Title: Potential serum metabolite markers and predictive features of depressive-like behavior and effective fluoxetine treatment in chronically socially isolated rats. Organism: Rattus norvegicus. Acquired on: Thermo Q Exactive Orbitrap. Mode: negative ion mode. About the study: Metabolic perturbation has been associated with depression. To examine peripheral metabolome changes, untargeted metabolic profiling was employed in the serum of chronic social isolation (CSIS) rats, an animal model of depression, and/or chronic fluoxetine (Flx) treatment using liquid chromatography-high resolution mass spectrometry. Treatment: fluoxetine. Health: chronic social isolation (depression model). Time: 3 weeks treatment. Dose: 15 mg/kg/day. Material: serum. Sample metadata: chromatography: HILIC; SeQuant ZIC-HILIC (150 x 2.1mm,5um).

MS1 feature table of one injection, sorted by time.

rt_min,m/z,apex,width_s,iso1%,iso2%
5.53,367.0449,5.2e4,20,-,-
5.53,371.0056,4.9e4,13,-,-
5.53,365.0661,4.8e4,13,-,-
5.53,311.0495,4.7e4,13,-,-
5.53,157.8729,4.5e4,17,-,-
5.53,391.0994,4.5e4,20,-,-
5.53,361.0884,4.4e4,17,-,-
5.53,474.1840,3.9e4,17,-,-
5.53,82.0303,3.8e4,17,-,-
5.53,60.7667,3.7e4,13,-,-
5.53,341.0795,3.4e4,17,-,-
5.53,291.0986,3.2e4,20,-,-
5.53,124.0416,3.1e4,17,-,-
5.53,240.9792,3.0e4,30,-,-
5.53,61.9863,2.8e4,17,-,-
5.53,153.0315,2.7e4,20,-,-
5.53,373.0024,2.7e4,13,-,-
5.53,201.0233,2.4e4,33,-,-
5.53,69.7611,2.4e4,13,-,-
5.53,357.0554,2.3e4,13,-,-
5.53,186.9153,2.0e4,20,-,-
5.53,408.9604,2.0e4,20,-,-
5.53,159.8705,2.0e4,33,-,-
5.53,293.1100,2.0e4,17,-,-
5.53,509.2171,1.8e4,13,-,-
5.53,372.1052,1.7e4,13,-,-
5.53,101.9348,1.7e4,70,-,-
5.53,145.0419,1.6e4,27,-,-
5.53,118.0172,1.6e4,99,-,-
5.53,141.8692,1.3e4,30,-,-
5.53,84.9436,9.6e3,33,-,-
5.58,112.9870,4.4e5,33,-,-
5.58,66.0097,1.9e5,37,-,-
5.58,178.8813,1.2e5,13,-,-
5.58,197.8086,1.2e5,20,-,-
5.58,195.8114,9.5e4,20,-,-
5.58,475.0663,7.5e4,13,-,-
5.58,513.1357,6.7e4,13,-,-
5.58,93.0101,6.2e4,30,-,-
5.58,199.8057,5.9e4,40,-,-
5.58,163.9092,4.6e4,27,-,-
5.58,206.0498,3.7e4,30,-,-
5.58,244.0285,3.7e4,20,-,-
5.58,554.3157,3.6e4,30,-,-
5.58,159.0318,3.3e4,40,-,-
5.58,123.9722,3.1e4,17,-,-
5.58,151.0411,3.0e4,20,-,-
5.58,505.0773,2.9e4,17,-,-
5.58,79.9566,2.8e4,27,-,-
5.58,339.1997,2.3e4,27,-,-
5.58,164.8370,2.1e4,33,-,-
5.58,116.0085,1.9e4,23,-,-
5.58,116.9222,1.5e4,40,-,-
5.58,99.0097,1.5e4,40,-,-
5.58,297.1529,1.3e4,30,-,-
5.58,297.9559,1.3e4,17,-,-
5.58,129.9769,1.2e4,43,-,-
5.58,154.0157,1.1e4,60,-,-
5.58,82.9464,8.7e3,20,-,-
5.58,287.1247,8.6e3,26,-,-
5.64,484.0666,4.7e5,17,21,-
5.64,230.9971,4.3e5,20,9,4
5.64,160.0414,4.2e5,20,-,-
5.64,424.1031,2.7e5,17,-,-
5.64,261.0072,2.0e5,20,12,-
5.64,173.0100,1.3e5,20,-,-
5.64,135.9721,8.7e4,43,-,-
5.64,246.9917,8.6e4,17,-,-
5.64,758.3548,3.9e4,20,65,-
5.64,120.9978,2.3e4,37,-,-
5.64,124.0164,1.3e4,53,-,-
5.64,68.0142,1.1e4,60,-,-
5.69,269.0667,1.6e5,20,18,-
5.69,536.2093,8.3e4,17,-,-
5.69,152.9987,7.4e4,17,-,-
5.69,481.0012,5.3e4,13,-,-
5.69,188.9870,5.0e4,17,-,-
5.69,239.9848,3.1e4,17,-,-
5.69,241.0177,3.0e4,13,-,-
5.69,525.2707,1.6e4,17,-,-
5.69,165.0202,1.5e4,20,-,-
5.69,60.0004,1.4e4,13,-,-
5.69,112.0180,1.3e4,43,-,-
5.69,181.0332,1.2e4,17,-,-
5.75,158.0468,1.0e5,23,9,-
5.75,470.3486,9.1e4,13,36,-
5.75,533.1444,5.2e4,13,-,-
5.75,755.2904,5.2e4,13,-,-
5.75,281.2481,3.9e4,13,-,-
5.75,133.0151,3.3e4,23,-,-
5.80,308.1172,1.8e5,23,15,-
5.80,208.0620,1.3e5,23,-,-
5.80,231.0989,1.1e5,27,-,-
5.80,235.0687,1.0e5,13,-,-
5.80,157.0377,7.6e4,13,-,-
5.80,507.1654,5.2e4,13,-,-
5.80,473.1807,4.8e4,17,-,-
5.80,807.4316,3.5e4,17,-,-
5.80,155.0473,3.4e4,20,-,-
5.80,472.3647,3.3e4,13,-,-
5.80,318.0654,2.1e4,17,-,-
5.80,164.0728,2.0e4,23,-,-
5.80,841.4164,1.8e4,13,-,-
5.80,263.0229,1.2e4,13,-,-
5.80,80.9753,1.1e4,36,-,-
5.80,475.1891,1.0e4,33,-,-
5.80,266.9234,9.4e3,20,-,-
5.86,173.0575,2.6e5,20,7,14
5.86,389.1202,1.6e5,20,16,-
5.86,232.9764,1.5e5,17,-,-
5.86,336.1516,9.6e4,20,-,-
5.86,89.0476,9.2e4,23,-,-
5.86,282.1346,7.7e4,20,16,-
5.86,206.0827,6.0e4,20,-,-
5.86,619.2725,6.0e4,26,36,-
5.86,362.1013,3.9e4,23,-,-
5.86,653.2569,3.4e4,13,-,-
5.86,276.0182,3.2e4,20,-,-
5.86,364.0169,3.1e4,20,-,-
5.86,432.1513,3.0e4,16,-,-
5.86,186.0931,2.6e4,20,-,-
5.86,144.0829,1.9e4,20,-,-
5.86,327.1085,1.7e4,20,-,-
5.86,218.0357,1.7e4,56,-,-
5.86,211.0465,1.4e4,70,-,-
5.86,279.2329,1.4e4,13,-,-
5.86,311.0773,1.3e4,17,-,-
5.91,444.3330,1.0e5,13,-,-
5.91,502.1564,6.9e4,16,22,-
5.91,255.2330,5.3e4,13,-,-
5.91,292.0859,4.2e4,17,-,-
5.91,399.1473,2.3e4,20,-,-
5.91,233.0476,2.0e4,56,-,-
5.91,188.0935,1.9e4,23,-,-
5.91,440.1369,1.0e4,13,-,-
5.91,200.9981,9.9e3,23,-,-
5.91,291.1586,9.3e3,13,-,-
5.97,145.0783,3.1e5,13,-,-
5.97,71.0139,1.3e5,13,-,-
5.97,89.0423,2.4e4,43,-,-
5.97,745.5032,2.2e4,13,-,-
5.97,773.5346,1.5e4,13,-,-
5.97,189.0888,1.1e4,27,-,-
6.02,473.1452,4.4e5,10,-,-
6.02,188.0361,3.2e5,17,-,-
6.02,144.0466,2.9e5,17,-,-
6.02,191.0205,1.1e5,59,-,-
6.02,204.0518,9.7e4,13,-,-
6.02,219.0322,6.8e4,56,-,-
6.02,217.0529,5.8e4,66,-,-
6.02,89.0462,4.9e4,20,-,-
6.02,805.4164,4.7e4,17,-,-
6.02,137.0369,4.3e4,17,-,-
6.02,185.0574,4.2e4,16,-,-
6.02,138.0320,4.2e4,59,-,-
6.02,305.0546,2.8e4,10,-,-
6.02,173.0939,2.7e4,13,-,-
6.02,747.5182,2.3e4,13,64,-
6.02,105.0242,2.3e4,40,-,-
6.02,186.0418,2.2e4,33,-,-
6.02,260.0022,2.2e4,33,-,-
6.02,367.0515,1.9e4,40,-,-
6.02,108.0467,1.7e4,13,-,-
6.02,134.0623,9.9e3,33,-,-
6.02,121.0405,6.9e3,26,-,-
6.02,237.0076,6.5e3,17,-,-
6.08,112.9870,4.4e5,33,-,-
6.08,75.0089,1.6e5,110,-,-
6.08,510.2302,1.4e5,13,-,-
6.08,142.0520,1.2e5,23,-,-
6.08,280.0784,1.1e5,17,-,-
6.08,89.0345,7.3e4,23,-,-
6.08,93.0101,4.3e4,30,-,-
6.08,481.1828,3.6e4,13,-,-
6.08,350.1278,3.1e4,17,-,-
6.08,253.0598,2.7e4,13,-,-
6.08,393.1153,2.6e4,23,-,-
6.08,199.0730,2.4e4,13,-,-
6.08,302.0601,2.4e4,20,-,-
6.08,190.0728,2.4e4,20,-,-
6.08,392.0654,2.1e4,13,-,-
6.08,181.0185,2.1e4,23,-,-
6.08,329.9683,1.9e4,96,-,-
6.08,359.1344,1.7e4,23,-,-
6.08,134.0988,1.4e4,17,-,-
6.08,216.0565,1.4e4,46,-,-
6.08,249.0980,1.1e4,20,-,-
6.08,150.9925,1.0e4,40,-,-
6.08,187.0982,1.0e4,43,-,-
6.08,472.2033,9.5e3,23,-,-
6.13,355.1358,5.1e5,23,12,2
6.13,280.0859,3.0e5,13,-,-
6.13,172.0989,2.8e5,23,10,-
6.13,234.0080,2.2e5,13,-,-
6.13,585.2877,2.0e5,17,32,-
6.13,328.1169,1.7e5,26,11,27
6.13,248.1504,1.7e5,23,14,-
6.13,447.1341,1.4e5,17,18,-
6.13,468.1719,1.3e5,23,18,-
6.13,393.0367,1.1e5,17,17,-
